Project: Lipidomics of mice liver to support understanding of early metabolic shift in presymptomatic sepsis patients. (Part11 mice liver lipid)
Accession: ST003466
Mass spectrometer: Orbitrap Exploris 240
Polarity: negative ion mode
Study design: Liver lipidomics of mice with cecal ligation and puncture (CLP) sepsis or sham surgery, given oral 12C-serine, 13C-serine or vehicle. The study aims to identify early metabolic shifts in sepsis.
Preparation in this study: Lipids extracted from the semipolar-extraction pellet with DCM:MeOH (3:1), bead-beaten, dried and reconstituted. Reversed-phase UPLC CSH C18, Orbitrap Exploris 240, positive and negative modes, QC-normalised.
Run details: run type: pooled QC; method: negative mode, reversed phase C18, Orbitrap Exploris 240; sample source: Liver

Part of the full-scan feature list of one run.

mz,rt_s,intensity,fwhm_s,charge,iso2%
833.189,450,2.3e7,8,1,68
815.178,450,6.0e6,8,-,-
789.144,451,1.9e7,7,1,64
653.086,451,2.4e6,7,1,32
202.079,452,5.4e6,10,1,-
816.178,452,5.2e6,8,-,-
817.156,452,1.5e7,7,1,63
727.108,452,8.6e6,6,-,-
728.108,452,6.5e6,6,-,-
729.107,452,5.2e6,6,1,20
803.196,454,1.7e7,7,1,59
802.560,455,1.2e8,10,1,14
667.141,457,9.9e7,8,1,50
593.122,457,3.2e6,8,1,-
757.191,457,2.3e6,8,1,50
595.101,457,4.4e7,7,1,42
713.146,457,1.3e7,7,1,46
505.051,457,2.4e6,8,1,33
932.517,459,2.3e6,14,1,17
870.547,459,4.0e6,14,1,-
871.184,459,2.1e6,10,1,-
873.157,461,4.7e6,6,1,61
795.166,461,1.8e6,7,1,35
793.169,461,1.8e6,8,-,-
902.113,461,3.8e6,6,1,61
206.973,463,5.0e6,18,-,-
843.167,467,2.6e6,7,1,54
828.576,469,2.0e7,12,1,15
743.139,470,1.8e7,8,1,60
833.189,470,5.9e6,7,1,67
567.088,470,5.2e6,7,1,35
521.082,470,3.4e6,7,1,31
893.155,470,2.2e6,8,-,-
869.165,470,1.8e6,9,1,96
879.194,470,4.3e6,8,1,68
894.156,470,2.1e6,8,1,44
738.508,471,3.7e7,9,1,14
806.495,472,2.7e6,10,1,15
1040.122,475,2.8e6,5,1,107
1050.152,475,2.4e6,5,1,95
1022.197,476,1.4e7,14,1,-
1025.196,476,3.9e6,14,1,-
1021.197,478,1.5e7,14,-,-
1020.223,478,2.1e6,10,-,-
241.056,480,6.4e6,8,-,-
225.025,480,3.8e6,8,-,-
977.230,480,3.7e6,8,-,-
224.027,481,5.4e6,8,1,7
951.234,482,2.6e8,8,1,80
313.078,482,9.9e7,8,1,14
239.060,482,6.7e7,8,-,-
223.028,482,4.0e7,8,-,-
941.206,482,1.5e7,10,1,107
297.047,482,1.2e7,8,-,-
387.097,482,1.0e7,8,1,24
240.059,482,9.2e6,8,1,7
461.116,482,6.8e6,8,1,23
968.223,482,5.8e6,9,1,67
978.231,482,3.7e6,8,1,53
298.046,482,2.5e6,8,-,-
1019.222,482,2.2e6,10,-,-
507.121,483,3.4e6,7,-,-
579.070,483,2.3e6,8,1,45
669.119,483,2.3e6,7,1,49
832.511,483,2.2e6,11,1,19
202.079,483,5.5e6,16,1,-
764.523,484,2.9e7,10,1,13
833.189,487,2.5e7,10,-,-
743.139,487,2.6e8,9,1,58
789.144,487,2.0e7,9,1,58
835.188,487,1.7e7,10,1,26
815.178,487,7.5e6,9,1,61
797.603,487,2.3e6,10,1,14
896.186,488,3.3e6,10,-,-
834.189,489,1.9e7,10,-,-
869.165,490,1.1e7,10,1,100
947.181,490,1.1e7,10,1,63
903.152,490,5.0e6,8,1,69
897.187,490,2.7e6,10,1,-
714.508,491,2.5e7,9,1,13
782.495,491,1.9e6,9,1,13
567.088,492,1.0e7,8,1,37
828.576,492,9.6e6,10,1,16
521.083,492,4.6e6,8,1,30
874.160,492,2.4e6,15,-,-
932.105,492,2.0e6,9,1,76
667.141,495,8.5e6,8,1,46
893.156,500,1.9e6,13,1,70
740.523,506,1.5e7,10,1,13
722.513,536,2.7e6,9,1,12
1085.128,538,4.7e6,12,1,103
878.591,541,2.2e7,10,1,18
727.108,541,6.9e6,8,1,55
1025.156,541,2.7e6,10,1,102
946.578,541,2.4e6,10,1,18
817.158,542,1.6e7,8,1,66
1021.199,542,3.0e6,12,1,83
907.207,542,4.0e6,8,1,78
943.184,542,1.9e6,10,1,107
778.560,548,4.1e6,11,1,12
1085.128,565,2.9e6,10,-,-
1086.129,566,3.2e6,9,1,65
804.576,567,3.7e7,12,1,14
872.563,567,3.6e6,12,1,-
817.157,568,1.9e7,11,1,68
727.107,569,7.4e6,11,1,55
964.211,569,3.1e6,10,1,19
961.212,570,8.6e6,11,1,65
907.207,570,6.3e6,10,1,73
1021.200,571,3.3e6,13,1,79
943.184,572,2.5e6,11,1,106
977.170,573,2.1e6,10,1,77
582.510,579,6.3e6,9,1,11
650.498,579,1.9e6,7,1,-
922.578,581,2.3e6,14,1,16
854.591,582,2.9e7,12,1,15
1085.128,582,3.5e6,9,1,104
790.539,583,2.5e7,11,1,16
858.526,584,1.8e6,13,1,17
803.105,588,1.3e7,12,1,66
1071.167,591,1.9e6,10,1,95
206.973,602,5.0e6,45,-,-
743.139,603,2.7e6,8,1,53
983.205,603,1.9e6,10,1,87
595.101,603,2.4e6,10,1,-
830.591,607,4.6e7,12,1,15
965.195,607,2.1e7,9,1,88
893.155,607,1.2e7,11,1,78
875.145,607,8.3e6,9,1,76
803.105,607,4.3e6,10,1,67
898.578,607,4.1e6,14,1,17
960.549,607,2.1e6,14,1,21
1025.162,614,1.3e7,11,1,96
1116.139,620,3.3e6,5,1,48
1114.140,620,2.7e6,5,1,-
1085.128,622,2.3e6,9,1,100
743.139,624,1.7e7,10,1,55
817.157,624,5.4e6,11,-,-
818.158,624,4.6e6,10,1,47
907.207,624,4.1e6,9,1,79
1016.225,626,1.1e7,14,-,-
1093.240,626,2.9e6,14,1,-
1018.223,627,8.8e6,14,1,40
896.496,627,3.0e6,14,1,-
387.097,627,1.2e7,11,1,19
202.079,627,4.5e6,12,-,-
224.027,627,4.2e6,10,-,-
1025.253,628,1.9e8,10,1,92
766.539,628,7.7e7,12,1,14
313.078,628,4.5e7,10,1,13
239.060,628,3.9e7,10,-,-
223.028,628,3.4e7,10,-,-
1015.224,628,1.1e7,14,-,-
297.047,628,6.6e6,10,-,-
1042.242,628,5.8e6,13,1,92
240.059,628,5.0e6,11,1,-
241.056,628,3.7e6,10,-,-
225.025,628,3.3e6,10,-,-
1017.223,629,1.3e7,14,-,-
834.526,629,4.9e6,14,1,17
1045.241,630,3.1e6,14,-,-
1051.249,631,2.1e6,14,1,88
595.101,635,2.9e6,9,1,45
1095.216,635,1.2e7,23,1,92
1114.140,636,2.6e6,8,1,-
1124.172,636,1.9e6,14,1,-
792.554,637,2.3e6,11,1,17
1117.139,638,1.9e6,8,-,-
1106.110,638,2.4e6,13,1,59
893.155,639,2.7e6,10,1,78
966.196,639,2.3e6,12,1,58
965.195,640,2.3e6,12,-,-
742.539,654,1.3e7,11,1,12
856.607,654,2.8e6,13,1,15
206.973,656,3.3e6,40,1,-
1025.162,668,2.8e6,24,1,96
743.139,683,2.7e6,11,1,58
1011.200,724,3.2e6,11,1,84
1025.162,730,2.0e6,14,1,91
1046.124,748,2.1e6,12,1,60
1035.231,751,6.6e6,13,1,75
832.607,751,2.7e6,16,1,15
1011.200,763,5.4e6,12,1,86
1003.170,763,3.0e6,13,1,50
1001.172,763,2.5e6,13,1,-
1081.170,763,3.5e6,13,1,81
1079.188,763,2.2e6,13,1,-
1003.170,782,2.6e6,9,1,45
1001.172,782,2.1e6,10,1,-
1030.193,782,1.9e6,8,1,33
1079.188,784,1.8e6,9,1,-
593.122,788,4.2e6,5,1,37
1170.236,789,9.7e6,8,1,62
1116.265,790,8.4e6,4,1,96
1099.271,791,3.3e8,4,1,102
239.060,791,1.2e8,4,-,-
223.028,791,1.0e8,4,-,-
313.078,791,4.6e7,4,1,12
1091.242,791,3.2e7,4,1,50
1089.243,791,2.6e7,4,1,-
